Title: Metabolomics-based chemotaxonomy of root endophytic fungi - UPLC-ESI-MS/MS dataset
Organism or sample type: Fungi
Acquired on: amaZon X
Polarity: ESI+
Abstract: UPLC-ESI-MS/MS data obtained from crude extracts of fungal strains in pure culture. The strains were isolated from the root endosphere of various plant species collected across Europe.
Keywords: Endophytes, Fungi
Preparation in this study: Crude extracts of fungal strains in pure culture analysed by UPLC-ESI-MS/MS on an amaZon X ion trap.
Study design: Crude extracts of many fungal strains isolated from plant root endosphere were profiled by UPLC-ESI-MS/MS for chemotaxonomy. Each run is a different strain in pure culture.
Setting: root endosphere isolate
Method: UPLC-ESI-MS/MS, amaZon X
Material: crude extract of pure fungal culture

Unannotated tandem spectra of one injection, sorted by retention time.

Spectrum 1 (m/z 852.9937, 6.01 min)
398.2961 / 21, 399.3033 / 4, 706.4080 / 100, 707.3898 / 48, 708.3981 / 11

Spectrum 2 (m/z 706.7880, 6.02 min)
380.3326 / 11, 398.3430 / 57, 399.3678 / 14, 560.3083 / 100, 561.3032 / 38, 562.2795 / 6

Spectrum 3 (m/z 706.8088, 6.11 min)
380.3093 / 9, 398.3306 / 49, 399.3629 / 17, 560.3336 / 100, 561.3291 / 35, 562.3350 / 8

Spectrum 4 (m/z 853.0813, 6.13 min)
398.3257 / 25, 399.3112 / 7, 560.4457 / 3, 706.4371 / 100, 707.4100 / 52, 708.3452 / 13, 850.4338 / 4

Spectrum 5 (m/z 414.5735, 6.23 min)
119.0259 / 12, 126.1297 / 12, 145.1338 / 15, 147.1333 / 18, 159.1096 / 15, 173.1103 / 22, 181.1766 / 16, 185.0105 / 12, 187.2292 / 16, 196.0201 / 12, 197.0763 / 12, 211.1266 / 10, 225.2755 / 10, 240.0222 / 10, 253.1749 / 100, 271.1619 / 23, 315.0310 / 9, 340.9695 / 12, 380.1322 / 14, 397.2411 / 11, 398.3011 / 21, 412.2703 / 38

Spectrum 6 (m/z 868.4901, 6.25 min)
380.3218 / 5, 398.3633 / 34, 399.4163 / 7, 412.3014 / 5, 413.3461 / 6, 416.3605 / 11, 560.3390 / 5, 706.4230 / 60, 707.4651 / 22, 708.3878 / 7, 720.4751 / 33, 721.4313 / 24, 722.4117 / 69, 723.3837 / 24, 724.3985 / 7, 850.4417 / 8, 851.4716 / 4, 865.5091 / 26, 866.4763 / 100

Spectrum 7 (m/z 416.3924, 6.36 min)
159.1157 / 4, 169.0410 / 4, 171.0732 / 4, 195.0826 / 6, 197.0238 / 5, 253.1622 / 20, 254.1442 / 5, 316.1191 / 4, 347.0167 / 4, 348.0698 / 6, 351.8856 / 5, 363.1693 / 4, 367.0396 / 4, 381.0407 / 4, 384.8881 / 4, 396.3506 / 13, 397.1154 / 16, 398.1160 / 14, 398.3516 / 5, 399.0873 / 8, 399.3658 / 11, 414.3058 / 100

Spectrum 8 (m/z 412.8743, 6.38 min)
143.1418 / 11, 167.0452 / 12, 183.1156 / 12, 217.1642 / 11, 223.8345 / 12, 225.0875 / 18, 249.2719 / 10, 254.1403 / 11, 267.2281 / 26, 283.1158 / 16, 320.9594 / 14, 332.1473 / 13, 347.0785 / 14, 364.9665 / 11, 377.1520 / 14, 384.2719 / 41, 393.0445 / 100, 393.3972 / 18, 394.1837 / 38, 395.2403 / 21, 396.2398 / 64, 397.2549 / 96

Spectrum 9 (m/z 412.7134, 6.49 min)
211.2310 / 11, 229.1433 / 11, 261.0833 / 10, 267.1773 / 14, 279.1727 / 13, 295.0021 / 10, 298.1060 / 10, 301.0485 / 16, 343.9855 / 15, 351.1209 / 11, 352.1562 / 12, 354.1266 / 14, 364.0426 / 10, 364.9343 / 51, 366.0605 / 9, 368.1136 / 15, 375.2703 / 14, 393.1744 / 100, 394.1859 / 62, 395.2110 / 46, 396.1366 / 15, 397.2503 / 22

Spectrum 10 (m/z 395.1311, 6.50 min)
329.0886 / 100, 330.0783 / 24, 375.2344 / 5, 376.1081 / 3, 377.0642 / 73, 378.0861 / 8

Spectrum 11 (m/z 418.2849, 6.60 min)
212.0457 / 3, 257.0067 / 3, 258.0222 / 4, 273.0361 / 19, 274.0522 / 8, 275.0864 / 7, 283.0853 / 3, 288.0392 / 12, 289.0637 / 4, 300.0613 / 14, 301.0564 / 56, 302.0347 / 10, 318.0537 / 51, 319.1077 / 9, 341.1158 / 8, 350.0858 / 100, 351.0880 / 18, 368.0956 / 6, 369.1152 / 18, 386.1413 / 5, 401.1584 / 5

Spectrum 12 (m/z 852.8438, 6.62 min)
398.3224 / 19, 399.3210 / 6, 560.3785 / 3, 706.4378 / 100, 707.4250 / 42, 708.4462 / 9

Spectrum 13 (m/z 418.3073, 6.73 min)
200.1099 / 11, 219.0733 / 13, 284.0970 / 13, 288.0552 / 12, 300.0220 / 19, 301.0423 / 30, 310.0619 / 56, 311.0608 / 16, 318.0755 / 30, 341.0710 / 40, 342.0227 / 15, 345.0609 / 16, 349.0475 / 17, 350.0955 / 100, 351.0065 / 12, 369.0938 / 15, 372.1245 / 22, 382.1683 / 12, 399.1046 / 24, 400.1233 / 32, 401.1652 / 75, 416.2854 / 19

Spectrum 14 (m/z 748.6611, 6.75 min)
380.3347 / 10, 381.3188 / 4, 398.2528 / 10, 401.0442 / 4, 417.0574 / 4, 602.3275 / 100, 603.3163 / 55, 604.3640 / 6, 676.3177 / 3, 688.3483 / 35, 689.3665 / 12, 690.3038 / 6, 729.2068 / 6, 730.2300 / 3, 731.2927 / 4, 732.3795 / 5

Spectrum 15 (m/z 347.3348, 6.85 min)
185.0201 / 53, 186.0863 / 6, 279.0258 / 100, 280.0690 / 13

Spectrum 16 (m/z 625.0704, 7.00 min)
313.0948 / 25, 315.1203 / 17, 323.0815 / 13, 331.0400 / 19, 481.2520 / 13, 495.1740 / 12, 540.0154 / 13, 554.1255 / 16, 564.1741 / 14, 566.3255 / 24, 575.1724 / 12, 579.0071 / 14, 587.1412 / 17, 589.2363 / 34, 591.1858 / 17, 594.0976 / 20, 595.3318 / 15, 605.1938 / 100, 606.1710 / 74, 607.2058 / 79, 608.2021 / 54, 609.1024 / 15

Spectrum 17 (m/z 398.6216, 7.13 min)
119.0101 / 30, 159.1333 / 18, 227.1817 / 23, 256.0690 / 18, 269.0945 / 22, 283.0428 / 30, 305.0917 / 29, 309.1545 / 24, 310.0993 / 22, 311.1163 / 42, 312.0113 / 32, 330.0782 / 21, 331.0829 / 26, 361.2322 / 20, 370.1053 / 69, 379.0690 / 65, 380.1240 / 64, 381.1752 / 100, 382.0927 / 27, 382.3225 / 18, 388.1936 / 55, 388.6568 / 31

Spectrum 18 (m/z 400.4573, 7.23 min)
126.1384 / 22, 131.1304 / 20, 147.0504 / 24, 159.1425 / 42, 161.1630 / 20, 198.1123 / 23, 199.0560 / 48, 200.9980 / 28, 255.1972 / 22, 281.0154 / 29, 311.0900 / 24, 316.1588 / 39, 332.0702 / 87, 344.1665 / 29, 351.0821 / 22, 352.0224 / 26, 354.1747 / 30, 368.1225 / 29, 369.0978 / 47, 382.0889 / 76, 383.1405 / 57, 398.3381 / 100

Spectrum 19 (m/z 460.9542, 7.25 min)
265.1192 / 5, 281.1330 / 5, 283.1407 / 8, 285.2499 / 7, 349.2247 / 5, 363.2753 / 9, 381.3251 / 8, 389.2497 / 6, 397.2599 / 13, 398.3145 / 7, 405.2303 / 11, 407.2927 / 27, 408.1975 / 6, 423.2646 / 28, 424.3293 / 11, 425.2936 / 33, 426.2834 / 10, 441.2597 / 51, 442.2878 / 25, 443.2849 / 100, 444.2155 / 24, 445.2017 / 27

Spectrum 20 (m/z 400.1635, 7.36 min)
132.0325 / 7, 161.1003 / 11, 171.1077 / 23, 184.0990 / 6, 198.0649 / 7, 200.0451 / 23, 213.1580 / 8, 326.1119 / 7, 330.0393 / 8, 331.1646 / 8, 332.0826 / 8, 339.1716 / 9, 351.0700 / 13, 353.1271 / 7, 354.1523 / 8, 368.1401 / 6, 370.1561 / 10, 380.1907 / 20, 381.1991 / 21, 382.1696 / 56, 383.0919 / 10, 398.2952 / 100

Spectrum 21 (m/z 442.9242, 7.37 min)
198.2000 / 3, 225.1290 / 4, 243.1366 / 3, 263.1227 / 8, 265.1973 / 5, 283.1464 / 6, 285.1948 / 4, 299.2145 / 4, 301.1340 / 11, 311.1694 / 3, 313.1698 / 5, 337.1642 / 5, 355.1931 / 4, 389.3051 / 7, 395.2301 / 4, 405.2732 / 12, 407.2300 / 30, 408.2280 / 8, 423.2448 / 41, 424.2627 / 16, 425.2365 / 100, 426.2548 / 19

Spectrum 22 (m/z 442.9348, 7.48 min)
247.1319 / 4, 267.1110 / 6, 279.1790 / 4, 283.1194 / 11, 285.1359 / 5, 287.1372 / 5, 299.1891 / 6, 301.1503 / 9, 319.1888 / 12, 337.2346 / 4, 341.1844 / 5, 355.1663 / 14, 387.1720 / 5, 389.2207 / 7, 395.2464 / 7, 405.2617 / 22, 407.2445 / 23, 408.2730 / 8, 423.2674 / 48, 424.2376 / 14, 425.2422 / 100, 426.2774 / 25

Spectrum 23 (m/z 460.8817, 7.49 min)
255.1115 / 8, 281.1773 / 6, 283.1495 / 6, 285.1808 / 7, 303.1774 / 12, 313.1738 / 7, 355.1708 / 6, 381.2851 / 44, 382.2503 / 16, 397.2820 / 36, 398.3004 / 11, 405.3116 / 7, 407.2865 / 29, 408.2413 / 9, 423.2710 / 16, 425.2610 / 66, 426.2625 / 12, 441.2694 / 36, 442.2483 / 7, 443.2683 / 100, 444.2657 / 17, 445.1593 / 7

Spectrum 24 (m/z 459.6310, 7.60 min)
239.1462 / 8, 281.1083 / 9, 283.1108 / 14, 299.1425 / 9, 301.1646 / 9, 353.2338 / 41, 354.2545 / 14, 355.2566 / 10, 379.2236 / 10, 381.2711 / 24, 397.2747 / 16, 405.1544 / 12, 407.2899 / 10, 422.2774 / 9, 423.2811 / 88, 424.2911 / 26, 425.2184 / 7, 440.2190 / 9, 440.9016 / 11, 441.2478 / 100, 442.2186 / 32, 443.2722 / 21

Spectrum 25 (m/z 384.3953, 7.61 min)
130.0406 / 3, 198.0887 / 4, 201.0125 / 23, 202.0551 / 4, 213.0121 / 3, 214.0715 / 10, 251.0655 / 7, 269.0898 / 46, 270.0891 / 16, 287.7402 / 8, 288.0553 / 44, 289.0837 / 8, 300.0934 / 15, 301.1019 / 5, 338.1509 / 4, 355.4256 / 5, 356.1052 / 100, 357.1427 / 9, 366.1705 / 4, 367.1150 / 4

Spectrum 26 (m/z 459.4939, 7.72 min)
237.0817 / 11, 239.0909 / 8, 265.0683 / 6, 267.1499 / 7, 281.1451 / 6, 285.1526 / 6, 293.1504 / 6, 337.1975 / 5, 353.1175 / 5, 381.2505 / 31, 395.3071 / 8, 397.3042 / 26, 405.2935 / 20, 407.2480 / 13, 422.2589 / 14, 423.2114 / 59, 424.2865 / 20, 425.2703 / 24, 440.2475 / 21, 441.2531 / 100, 442.2519 / 32, 443.3033 / 40

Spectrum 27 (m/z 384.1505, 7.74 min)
198.0840 / 28, 200.0667 / 33, 215.0114 / 16, 216.0769 / 14, 269.1041 / 26, 280.1342 / 18, 282.1049 / 14, 284.0717 / 17, 297.0803 / 14, 298.1090 / 26, 314.0780 / 100, 316.0587 / 39, 326.1356 / 21, 328.1588 / 37, 336.2007 / 32, 338.2391 / 16, 354.1273 / 15, 355.1396 / 15, 356.0811 / 23, 364.1090 / 37, 365.1243 / 61, 366.0950 / 23

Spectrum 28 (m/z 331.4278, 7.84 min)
141.0607 / 4, 143.0650 / 5, 169.0375 / 17, 173.0115 / 8, 186.0612 / 4, 187.0535 / 29, 189.0716 / 4, 199.0171 / 4, 215.0624 / 4, 228.1402 / 6, 243.1878 / 7, 245.0091 / 100, 246.0390 / 12, 260.9842 / 14, 261.9870 / 5, 285.0465 / 5, 287.0861 / 4, 303.2235 / 6, 312.0802 / 7, 313.0541 / 52, 317.0222 / 4, 318.9031 / 7

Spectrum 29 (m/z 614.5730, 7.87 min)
284.1146 / 15, 285.1002 / 8, 323.1488 / 7, 515.1937 / 7, 528.1477 / 9, 542.0723 / 7, 551.2401 / 9, 553.2056 / 47, 554.2075 / 20, 561.1246 / 12, 562.1470 / 8, 568.9649 / 8, 577.2375 / 9, 578.2736 / 14, 579.1425 / 18, 580.2074 / 8, 585.1898 / 7, 586.2847 / 8, 595.2190 / 35, 596.2103 / 100, 597.2057 / 65, 598.1260 / 33

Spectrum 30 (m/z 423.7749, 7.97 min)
215.2013 / 6, 251.0833 / 10, 269.1410 / 10, 281.1055 / 6, 283.1075 / 13, 311.1813 / 13, 313.1689 / 22, 323.1475 / 6, 325.0911 / 8, 335.1268 / 9, 336.1603 / 8, 353.1074 / 10, 356.0359 / 8, 363.2253 / 7, 377.2744 / 7, 387.1854 / 15, 389.2018 / 8, 395.1805 / 6, 404.2683 / 7, 405.2418 / 100, 406.2387 / 36, 407.2133 / 29
